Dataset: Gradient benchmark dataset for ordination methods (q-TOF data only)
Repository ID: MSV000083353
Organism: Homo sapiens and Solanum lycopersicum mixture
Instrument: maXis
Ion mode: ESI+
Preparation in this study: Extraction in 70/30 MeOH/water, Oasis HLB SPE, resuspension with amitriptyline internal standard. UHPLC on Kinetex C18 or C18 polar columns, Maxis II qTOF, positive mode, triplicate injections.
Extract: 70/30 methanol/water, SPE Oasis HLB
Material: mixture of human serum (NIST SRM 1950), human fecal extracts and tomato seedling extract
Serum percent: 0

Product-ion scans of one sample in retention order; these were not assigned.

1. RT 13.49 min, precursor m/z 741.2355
147.0656 = 62
149.0455 = 128
167.0550 = 430
168.0538 = 54
221.0846 = 101
223.0608 = 46
225.0430 = 173
226.0461 = 45
239.0948 = 340
281.0536 = 146
282.0482 = 35
285.0086 = 61
299.0620 = 999
300.0635 = 206
301.0604 = 147
326.9716 = 30
341.0184 = 59
342.0188 = 37
342.9967 = 41
344.9753 = 164
345.9728 = 58
346.9674 = 30
355.0696 = 137
359.0273 = 638
360.0285 = 173
361.0282 = 69
373.0831 = 40
415.0344 = 207
416.0361 = 88
417.0287 = 33
429.0932 = 84
433.0454 = 38
503.1066 = 37
504.0957 = 34
629.4797 = 34
630.4929 = 31

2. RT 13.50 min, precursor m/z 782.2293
124.9996 = 10
184.0737 = 999
185.0768 = 44
225.0599 = 11
299.0612 = 12
300.0628 = 22
301.0584 = 19
355.0742 = 17
356.0714 = 22
357.0654 = 23
358.0695 = 17
361.0250 = 17

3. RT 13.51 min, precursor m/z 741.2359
147.0643 = 44
149.0448 = 120
167.0558 = 391
168.0563 = 45
169.0530 = 31
221.0848 = 38
223.0634 = 23
225.0440 = 235
226.0433 = 39
239.0962 = 301
240.0975 = 58
241.0937 = 35
281.0507 = 144
282.0531 = 29
283.0477 = 26
285.0106 = 100
286.0118 = 29
299.0626 = 999
300.0627 = 276
301.0604 = 120
341.0202 = 67
343.0078 = 23
344.9774 = 154
345.9792 = 41
346.9748 = 32
355.0704 = 147
356.0729 = 41
359.0283 = 464
360.0294 = 163
361.0275 = 93
415.0370 = 211
416.0365 = 73
417.0327 = 44
429.0907 = 74
430.0897 = 36
503.1074 = 27

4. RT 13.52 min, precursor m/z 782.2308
124.9986 = 12
167.0573 = 12
184.0735 = 999
185.0766 = 56
223.0639 = 20
224.0639 = 23
225.0458 = 18
226.0476 = 13
285.0134 = 16
286.0113 = 14
287.0090 = 18
299.0632 = 37
300.0667 = 16
301.0591 = 39
302.0590 = 10
355.0710 = 46
356.0723 = 47
357.0691 = 69
358.0675 = 27
359.0300 = 15
359.0607 = 17
360.0299 = 29
361.0248 = 40
362.0271 = 17
371.1080 = 12
372.0984 = 12
373.0988 = 14
374.0976 = 15
430.0918 = 13
431.0875 = 12

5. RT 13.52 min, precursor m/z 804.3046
146.9824 = 292
168.0559 = 99
184.0745 = 999
225.0419 = 75
239.0980 = 93
281.0530 = 62
287.0119 = 65
299.0589 = 180
300.0624 = 85
301.0583 = 109
313.2760 = 59
342.9984 = 61
344.9784 = 82
355.0746 = 117
356.0696 = 148
357.0703 = 92
359.0528 = 231
360.0297 = 111
361.0378 = 127
416.0379 = 83
429.0830 = 61
467.1037 = 218
468.1071 = 83
469.0963 = 110
521.3055 = 60
522.3191 = 88
541.1158 = 168
542.1218 = 77
543.1173 = 134
599.4888 = 81
621.4868 = 438
622.5018 = 131
745.4777 = 148
746.5019 = 90
800.5295 = 133
801.5343 = 165

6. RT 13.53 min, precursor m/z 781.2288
86.0969 = 11
125.0025 = 13
167.0578 = 28
168.0571 = 11
169.0560 = 10
184.0737 = 999
185.0774 = 44
223.0653 = 61
224.0655 = 23
225.0456 = 33
226.0461 = 12
227.0359 = 10
285.0107 = 36
286.0126 = 23
287.0071 = 20
299.0610 = 71
300.0649 = 49
301.0623 = 63
303.0214 = 15
355.0714 = 98
356.0713 = 78
357.0677 = 109
358.0693 = 46
359.0287 = 59
360.0290 = 37
361.0285 = 51
362.0229 = 15
363.0229 = 13
371.1022 = 21
372.1024 = 18
373.0961 = 28
375.0787 = 14
430.0860 = 15
431.0865 = 21
432.0883 = 12

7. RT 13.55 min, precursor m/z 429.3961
95.0850 = 24
121.1003 = 21
135.0777 = 37
135.1174 = 49
137.0964 = 34
139.0754 = 38
145.0993 = 26
149.0960 = 75
159.1168 = 27
163.1096 = 176
165.0909 = 999
166.0944 = 110
173.0976 = 61
173.1303 = 34
175.1104 = 110
176.0824 = 41
176.1165 = 28
177.0899 = 242
177.1277 = 44
178.0946 = 31
179.1104 = 39
187.1153 = 25
190.0994 = 45
191.1069 = 273
192.1068 = 37
201.1311 = 51
203.1060 = 32
204.1055 = 39
205.1231 = 189
219.1367 = 84
233.1578 = 58
247.1741 = 62
275.1965 = 26
289.2188 = 34
303.2277 = 33
427.3074 = 34

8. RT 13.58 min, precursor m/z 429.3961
109.1012 = 27
135.0809 = 43
135.1156 = 28
137.0960 = 61
139.0732 = 25
149.0961 = 141
151.0753 = 25
159.1155 = 36
163.1118 = 171
164.1165 = 19
165.0914 = 999
166.0943 = 127
173.0969 = 19
173.1332 = 42
175.1119 = 82
177.0917 = 241
177.1278 = 43
178.0944 = 31
179.1067 = 25
187.1110 = 58
189.1283 = 28
191.1068 = 246
192.1104 = 24
201.1273 = 54
203.1049 = 30
203.1427 = 20
204.1139 = 26
205.1218 = 196
206.1267 = 24
215.1436 = 38
219.1391 = 98
220.1406 = 22
233.1547 = 66
247.1704 = 27
261.1870 = 22
303.2291 = 24

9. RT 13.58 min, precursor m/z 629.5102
95.0842 = 496
107.0855 = 513
121.1013 = 446
123.1187 = 310
133.1022 = 425
135.1136 = 526
145.0999 = 264
147.1174 = 375
149.1320 = 410
157.1010 = 193
161.1328 = 444
163.1464 = 272
169.0978 = 197
173.1350 = 301
175.1564 = 202
177.1651 = 304
185.1378 = 240
187.1527 = 234
189.1678 = 514
191.1808 = 210
201.1662 = 205
203.1798 = 244
209.1147 = 249
213.1696 = 251
215.1772 = 220
217.1945 = 237
229.1983 = 227
231.2062 = 220
243.2108 = 249
299.2019 = 187
317.2103 = 999
349.2313 = 200
373.2370 = 552
609.5413 = 382
610.5493 = 287
627.5520 = 883

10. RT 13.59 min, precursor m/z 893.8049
149.0997 = 10
163.1097 = 73
165.0914 = 294
166.0933 = 24
177.0913 = 22
191.1057 = 36
201.1269 = 13
205.1247 = 57
206.1271 = 12
215.1441 = 15
219.1383 = 45
233.1539 = 22
247.1718 = 22
261.1902 = 15
289.2182 = 15
303.2296 = 22
331.2576 = 10
359.2891 = 18
401.3389 = 18
411.3607 = 22
429.3724 = 999
430.3755 = 345
431.3796 = 38

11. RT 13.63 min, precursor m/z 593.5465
95.0879 = 20
97.1033 = 28
99.0837 = 34
105.0738 = 32
109.1012 = 93
119.0837 = 20
121.0987 = 46
123.1183 = 54
135.1158 = 32
137.1339 = 49
147.1161 = 29
149.1037 = 20
149.1318 = 38
151.1439 = 20
163.1493 = 48
175.1579 = 20
179.1822 = 26
189.1661 = 39
193.1592 = 20
239.2389 = 137
245.2307 = 54
246.2267 = 22
257.2489 = 47
263.2368 = 154
264.2336 = 31
309.3269 = 38
310.3160 = 65
311.3122 = 28
313.2748 = 999
314.2802 = 242
315.2824 = 44
337.2748 = 563
338.2793 = 129
575.5034 = 71
576.5100 = 96
577.5293 = 24

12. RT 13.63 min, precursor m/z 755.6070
109.0994 = 101
111.1182 = 50
123.1161 = 52
135.0775 = 28
147.1125 = 41
175.1451 = 49
184.0715 = 122
185.0793 = 34
203.1702 = 28
207.1018 = 32
239.2387 = 114
243.2105 = 28
245.2295 = 97
263.2454 = 83
264.2493 = 36
265.2568 = 32
291.2300 = 35
313.2750 = 999
314.2758 = 161
315.2818 = 31
319.1847 = 31
337.2735 = 573
338.2212 = 42
338.2820 = 147
343.2613 = 58
347.1861 = 74
348.1864 = 61
353.2393 = 42
379.2801 = 33
390.2673 = 30
575.5151 = 129
576.5072 = 65
701.5283 = 33
753.4770 = 39

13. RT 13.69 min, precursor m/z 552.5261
95.0800 = 32
105.0699 = 36
121.1000 = 44
133.0989 = 53
162.1380 = 28
217.1964 = 28
245.2260 = 58
250.2511 = 142
251.2558 = 54
262.2539 = 999
263.2570 = 199
264.2594 = 42
272.2507 = 50
280.2620 = 308
281.2738 = 53
550.6251 = 66

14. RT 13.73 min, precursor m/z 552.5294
94.0641 = 16
95.0840 = 23
96.0790 = 19
105.0704 = 17
107.0868 = 20
110.0965 = 11
119.0857 = 14
135.1169 = 19
147.1180 = 11
161.1342 = 19
175.1499 = 20
191.1800 = 22
205.1939 = 21
220.2126 = 12
233.2233 = 23
245.2059 = 11
245.2278 = 14
250.2522 = 188
251.2541 = 35
262.2537 = 999
263.2565 = 266
264.2617 = 35
272.2582 = 15
280.2631 = 130
281.2640 = 20
534.4770 = 17
550.6355 = 16

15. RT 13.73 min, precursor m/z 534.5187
104.9987 = 73
107.0852 = 71
119.0840 = 60
245.2254 = 56
250.2200 = 56
250.2465 = 118
260.0506 = 64
262.2531 = 999
263.2556 = 192
280.2635 = 147
282.2760 = 213
531.3851 = 54

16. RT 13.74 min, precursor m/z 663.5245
128.0307 = 131
137.1339 = 187
150.0999 = 133
334.2365 = 293
403.2554 = 288
421.2644 = 999
435.2769 = 234
495.2672 = 252
530.4555 = 137
551.3165 = 147
576.4564 = 842
577.4600 = 385
578.4664 = 126
601.4965 = 192
625.4820 = 139
645.4792 = 388
646.4973 = 225
661.4461 = 146

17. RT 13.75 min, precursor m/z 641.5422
106.0502 = 204
116.0323 = 74
121.0993 = 38
133.1008 = 35
135.1157 = 71
137.1335 = 31
145.0619 = 455
146.0670 = 41
147.1200 = 33
149.1290 = 52
163.0688 = 63
164.0729 = 59
177.1713 = 38
219.2106 = 133
224.1977 = 28
237.2221 = 999
238.2255 = 153
249.1585 = 29
266.1949 = 39
266.2491 = 572
267.2456 = 28
279.2336 = 29
280.2610 = 55
284.2550 = 63
294.2433 = 338
295.2432 = 45
296.2527 = 35
308.2622 = 33
312.2594 = 100
313.2619 = 73
381.2133 = 33
381.2721 = 165
382.2793 = 62
399.2886 = 100
484.3737 = 57

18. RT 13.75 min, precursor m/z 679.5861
95.0465 = 106
95.0818 = 55
103.0384 = 101
107.0810 = 53
113.0585 = 219
119.0811 = 54
121.0647 = 51
121.1000 = 142
135.0808 = 62
135.1154 = 114
137.1311 = 77
145.0993 = 75
147.1165 = 117
159.1096 = 60
175.1463 = 109
177.1669 = 57
185.1350 = 96
187.1494 = 95
189.1294 = 67
199.1437 = 126
201.1645 = 62
205.1609 = 167
215.1848 = 58
217.1977 = 74
219.1819 = 59
219.2097 = 125
223.1747 = 111
241.1934 = 109
245.2265 = 62
259.2418 = 60
283.2372 = 259
301.2534 = 999
302.2534 = 248
319.2659 = 438
320.2642 = 83
569.4645 = 65

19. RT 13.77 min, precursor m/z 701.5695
125.0222 = 19
323.2543 = 36
341.2485 = 11
401.2669 = 999
402.2693 = 270
403.2723 = 38
417.2651 = 10
599.4954 = 21
641.5086 = 13
699.5232 = 19

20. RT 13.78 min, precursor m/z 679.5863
93.0718 = 56
95.0483 = 96
107.0506 = 67
109.0987 = 50
113.0590 = 445
119.0846 = 43
121.0649 = 72
121.0994 = 74
131.0856 = 54
133.1009 = 102
135.1164 = 162
137.1367 = 46
145.1009 = 102
147.1152 = 95
149.1347 = 75
161.0966 = 44
161.1311 = 108
163.1489 = 68
173.1334 = 50
175.1467 = 49
183.1402 = 55
185.1288 = 49
187.1512 = 58
195.1418 = 46
199.1490 = 54
205.1554 = 110
219.1773 = 63
219.2102 = 188
223.1725 = 104
245.2259 = 86
257.2273 = 75
283.2429 = 131
301.2524 = 999
302.2583 = 209
303.2640 = 49
319.2608 = 251

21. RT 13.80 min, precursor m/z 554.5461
95.0884 = 64
109.1015 = 50
207.1678 = 52
238.1099 = 48
245.2264 = 86
246.2332 = 58
250.2524 = 181
251.1238 = 61
251.2448 = 76
262.2081 = 64
262.2544 = 999
263.2594 = 193
280.2624 = 315
281.2723 = 105
298.2713 = 207
316.2823 = 111
336.3009 = 52
400.9867 = 118
516.4528 = 52
536.5064 = 168
538.4973 = 50

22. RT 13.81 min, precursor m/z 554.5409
107.0877 = 26
109.0965 = 22
119.0847 = 27
135.1180 = 23
162.0712 = 18
233.2213 = 22
246.2254 = 23
250.2533 = 113
251.2582 = 40
262.2185 = 64
262.2530 = 999
263.2570 = 231
264.2612 = 54
265.2495 = 20
280.2621 = 135
281.2325 = 22
281.2593 = 26
281.2762 = 34
298.2784 = 42
316.2814 = 51
317.2459 = 15
338.3134 = 28
516.4681 = 22
534.5073 = 16
536.5040 = 27
537.5037 = 27

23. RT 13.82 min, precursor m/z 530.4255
149.0930 = 125
164.0833 = 254
165.0908 = 999
166.0915 = 86
177.0910 = 66
205.1188 = 62
206.1137 = 59
217.1571 = 51
238.2526 = 112
250.2558 = 61
256.2641 = 106
262.2496 = 117
265.1075 = 306
430.3857 = 486
431.3858 = 181
510.4809 = 57
511.4594 = 51

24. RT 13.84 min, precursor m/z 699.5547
109.0997 = 22
125.0206 = 47
135.1149 = 25
143.1015 = 17
204.1901 = 18
319.2599 = 29
321.2402 = 487
322.2423 = 99
323.2484 = 55
401.2660 = 999
402.2679 = 250
403.2719 = 47
417.2708 = 22
553.2852 = 20
597.4808 = 47
598.4935 = 29
639.5100 = 25
641.4678 = 20
641.5162 = 22
697.5014 = 30

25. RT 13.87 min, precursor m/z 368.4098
91.0534 = 183
100.1179 = 169
110.1022 = 149
130.1221 = 153
130.1577 = 539
237.1143 = 169
256.2633 = 239
312.3237 = 999
313.3264 = 248

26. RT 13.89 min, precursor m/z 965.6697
681.3384 = 999
687.3917 = 478

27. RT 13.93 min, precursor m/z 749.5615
123.1135 = 176
177.1641 = 113
193.2014 = 93
231.1743 = 126
263.2401 = 92
277.1871 = 163
278.1924 = 124
295.1924 = 187
493.2792 = 999
494.2608 = 218
497.3008 = 660
498.3049 = 103
625.4449 = 112
709.3682 = 94
710.3660 = 96

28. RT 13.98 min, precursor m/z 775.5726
145.0466 = 94
219.2180 = 127
237.2177 = 124
237.9973 = 74
284.8123 = 70
311.2623 = 126
355.0707 = 107
401.2695 = 446
402.2618 = 114
494.2633 = 80
495.2296 = 90
495.2928 = 999
496.2919 = 184
497.2934 = 86
521.2686 = 111
521.3135 = 546
522.3148 = 134
651.4631 = 90

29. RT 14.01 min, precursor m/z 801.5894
121.1061 = 301
203.0459 = 305
519.2892 = 637
521.3151 = 999
522.3087 = 295
599.5116 = 362
631.5067 = 444
632.4938 = 450
746.4909 = 417

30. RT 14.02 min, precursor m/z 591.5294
91.0559 = 50
93.0698 = 34
95.0860 = 50
107.0843 = 38
109.0997 = 146
119.0869 = 56
121.1009 = 46
131.0855 = 36
133.1017 = 113
135.1167 = 122
145.1022 = 41
147.1161 = 46
149.1320 = 43
159.1147 = 76
161.1347 = 62
163.1449 = 42
173.1342 = 49
175.1460 = 37
177.1617 = 37
187.1494 = 81
233.2297 = 38
239.2417 = 86
243.2133 = 85
244.2093 = 38
257.2535 = 37
261.2220 = 391
262.2245 = 134
309.2444 = 34
310.3113 = 58
313.2129 = 37
313.2738 = 999
314.2756 = 218
335.2580 = 543
336.2636 = 125
573.4857 = 96
574.4939 = 36

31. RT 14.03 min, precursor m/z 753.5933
109.1000 = 48
121.0986 = 84
145.1021 = 47
159.1185 = 73
163.1533 = 70
173.1321 = 117
174.1396 = 49
184.0730 = 70
187.1514 = 52
205.1631 = 46
234.2381 = 38
239.2364 = 80
243.2107 = 55
257.2523 = 64
261.2210 = 280
262.2203 = 43
273.2291 = 37
291.2352 = 38
311.1480 = 37
313.2737 = 999
314.2273 = 36
314.2762 = 167
318.2472 = 58
319.2284 = 38
335.2604 = 504
336.2625 = 99
339.2715 = 42
345.2314 = 47
359.2690 = 45
387.2515 = 41
423.2824 = 41
573.4871 = 113
574.4869 = 61
575.4847 = 40
629.4770 = 74
643.4458 = 36

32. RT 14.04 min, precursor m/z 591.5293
95.0847 = 97
107.0853 = 72
109.1005 = 157
119.0852 = 51
121.1017 = 114
122.1049 = 37
123.1175 = 75
131.0850 = 74
133.1013 = 59
135.1162 = 109
137.1335 = 61
145.1016 = 60
147.1161 = 50
149.1340 = 137
159.1185 = 86
161.1312 = 62
163.1488 = 71
173.1320 = 128
175.1468 = 41
187.1482 = 96
239.2394 = 79
240.2433 = 30
243.2116 = 153
257.2465 = 62
261.2223 = 707
262.2255 = 121
279.2276 = 39
313.2746 = 999
314.2771 = 243
315.2770 = 31
317.2466 = 35
335.2584 = 758
336.2618 = 166
337.2656 = 33
573.4855 = 118
574.4918 = 56

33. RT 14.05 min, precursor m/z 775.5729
95.0853 = 30
127.0393 = 48
133.0992 = 33
145.0479 = 29
161.1376 = 37
185.0431 = 51
203.0536 = 34
239.2360 = 54
243.0850 = 65
313.2724 = 82
335.2594 = 71
336.2612 = 31
337.2756 = 71
475.3233 = 34
497.3097 = 851
498.3142 = 248
499.3174 = 43
519.2930 = 999
520.2957 = 356
521.2928 = 54
613.4802 = 36

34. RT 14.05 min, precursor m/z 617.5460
95.0796 = 120
109.1009 = 177
133.0999 = 131
135.1152 = 289
137.1321 = 109
147.1172 = 215
149.1335 = 151
175.1451 = 135
177.1637 = 138
219.2045 = 87
261.2212 = 128
263.2415 = 121
274.9343 = 99
275.2411 = 109
291.9407 = 85
331.9555 = 109
335.2581 = 161
336.2615 = 104
337.2739 = 501
338.2766 = 120
339.2917 = 218
340.2907 = 136
351.9666 = 109
387.3581 = 94
393.9747 = 252
413.9772 = 102
415.9714 = 212
455.9910 = 158
475.9958 = 247
477.9887 = 341
526.4715 = 126
540.0086 = 999
543.4776 = 107
558.0132 = 177
599.5073 = 537
600.5063 = 177

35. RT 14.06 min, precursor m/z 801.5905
91.0390 = 43
127.0399 = 44
133.1041 = 58
185.0364 = 42
203.0565 = 41
299.1338 = 38
335.2574 = 38
337.2753 = 162
499.3298 = 48
521.3074 = 999
522.3120 = 459
523.3192 = 198
599.5139 = 41
621.4944 = 40

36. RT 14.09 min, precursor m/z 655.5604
106.0502 = 218
109.1008 = 85
111.1180 = 65
112.0718 = 74
116.0308 = 103
121.1033 = 165
135.1140 = 96
145.0607 = 824
151.1475 = 74
163.0733 = 252
163.1508 = 89
164.0748 = 68
224.2012 = 62
233.2245 = 227
234.2292 = 60
251.2350 = 392
252.2381 = 83
252.2732 = 87
280.2638 = 999
281.2507 = 80
298.2732 = 127
299.2754 = 55
308.2580 = 715
309.2687 = 211
326.2714 = 318
330.2654 = 67
345.2440 = 54
375.2542 = 52
377.3046 = 57
395.2950 = 290
396.2879 = 67
397.3031 = 68
413.2979 = 205
414.2995 = 109
637.5114 = 68
653.4859 = 60

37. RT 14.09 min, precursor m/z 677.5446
110.0235 = 167
128.0339 = 396
149.1320 = 183
157.1064 = 138
348.2273 = 199
348.2545 = 231
377.2583 = 160
417.2738 = 165
435.2796 = 999
436.2930 = 235
544.4673 = 203
572.4553 = 242
590.4775 = 832
591.4868 = 458
659.4929 = 438
675.4423 = 233

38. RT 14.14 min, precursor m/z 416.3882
107.0474 = 25
108.0418 = 15
111.0398 = 23
119.0855 = 62
120.0905 = 17
122.0702 = 57
123.0781 = 26
135.0819 = 18
136.0825 = 22
137.0611 = 17
150.0678 = 301
151.0460 = 35
151.0758 = 999
152.0785 = 46
153.0877 = 19
163.0740 = 27
164.0848 = 23
176.0848 = 38
177.0913 = 117
188.0836 = 15
191.1065 = 214
192.1132 = 22
205.1230 = 39
220.1447 = 17
374.3164 = 17

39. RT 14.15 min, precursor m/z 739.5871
109.0990 = 193
119.0906 = 123
134.9824 = 93
177.1462 = 97
217.1971 = 103
304.2656 = 213
306.2811 = 403
335.2635 = 204
337.2764 = 151
401.2726 = 110
461.2878 = 999
462.2884 = 430
599.5386 = 89
625.4443 = 118
626.4413 = 120
627.4437 = 96
628.4532 = 103
629.4777 = 278
637.5170 = 179
638.5140 = 121
679.5311 = 154

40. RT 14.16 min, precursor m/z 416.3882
95.0841 = 12
107.0494 = 19
119.0861 = 16
122.0709 = 29
123.0808 = 24
135.0801 = 14
137.0588 = 14
138.0638 = 13
150.0672 = 196
151.0754 = 999
152.0803 = 142
163.0726 = 10
163.1091 = 14
164.0823 = 32
176.0849 = 12
177.0934 = 50
191.1062 = 208
192.1095 = 33
205.1187 = 13
